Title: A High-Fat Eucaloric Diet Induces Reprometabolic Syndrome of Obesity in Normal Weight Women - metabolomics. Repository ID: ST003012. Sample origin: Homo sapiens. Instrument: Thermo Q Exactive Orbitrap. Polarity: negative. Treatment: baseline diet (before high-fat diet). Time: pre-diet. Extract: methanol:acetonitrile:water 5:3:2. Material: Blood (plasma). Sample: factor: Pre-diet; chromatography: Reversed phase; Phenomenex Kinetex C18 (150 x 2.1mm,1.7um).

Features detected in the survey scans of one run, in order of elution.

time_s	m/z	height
94	567.006	3.2e4
94	772.928	3.0e4
94	142.011	2.7e4
94	716.997	2.2e4
94	510.944	3.1e5
94	524.960	3.0e5
94	538.975	2.1e5
94	592.947	1.9e5
94	578.931	1.8e5
94	564.916	1.5e5
94	114.989	1.5e5
94	660.935	1.4e5
94	674.950	1.1e5
94	127.995	9.2e4
94	195.991	8.9e4
94	485.004	6.5e4
94	634.994	5.9e4
94	742.939	4.9e4
94	702.982	4.8e4
94	112.990	4.2e4
94	704.940	4.1e4
94	67.986	3.7e4
94	112.998	3.7e4
94	744.897	3.2e4
94	113.017	3.1e4
94	157.011	3.1e4
94	602.893	3.1e4
94	68.994	3.0e4
94	810.926	2.8e4
94	670.879	2.7e4
94	482.948	2.6e4
94	211.008	2.6e4
94	786.943	2.4e4
94	133.051	2.3e4
94	307.028	2.2e4
95	320.997	2.3e5
95	470.988	2.1e5
95	606.963	1.6e5
95	403.000	1.6e5
95	486.962	6.2e4
95	109.985	4.2e4
95	361.957	4.0e4
95	548.921	3.5e4
95	497.932	3.0e4
95	718.956	2.8e4
95	616.908	2.8e4
95	650.968	2.4e4
95	698.909	2.3e4
95	676.909	5.7e4
95	758.912	3.8e4
95	480.935	2.4e4
95	554.949	9.5e4
95	622.937	8.0e4
95	636.952	4.6e4
95	568.965	4.1e4
95	500.977	2.7e4
96	496.928	2.6e5
96	608.921	1.0e5
96	662.894	6.1e4
96	690.925	5.4e4
96	618.888	4.9e4
96	624.895	4.5e4
96	692.883	3.6e4
96	730.882	3.3e4
96	444.954	3.0e4
96	390.982	3.0e4
96	706.899	2.8e4
96	570.923	2.7e4
96	562.937	2.5e4
96	528.916	2.5e4
96	760.870	2.2e4
96	398.930	2.2e4
96	468.933	2.0e4
96	414.925	2.8e5
96	482.913	1.9e5
96	458.931	1.7e5
96	526.918	1.4e5
96	512.902	1.4e5
96	540.934	1.3e5
96	472.946	1.2e5
96	238.994	1.1e5
96	550.900	9.8e4
96	594.906	9.7e4
96	404.959	9.7e4
96	648.878	5.1e4
96	418.974	4.9e4
96	362.950	4.6e4
96	610.879	4.5e4
96	414.961	3.9e4
96	452.903	3.6e4
96	550.879	3.3e4
96	466.918	3.1e4
96	498.925	3.0e4
96	392.941	2.7e4
96	428.976	2.7e4
96	632.881	2.5e4
96	460.928	2.5e4
96	514.900	2.3e4
96	746.854	2.2e4
96	564.894	2.0e4
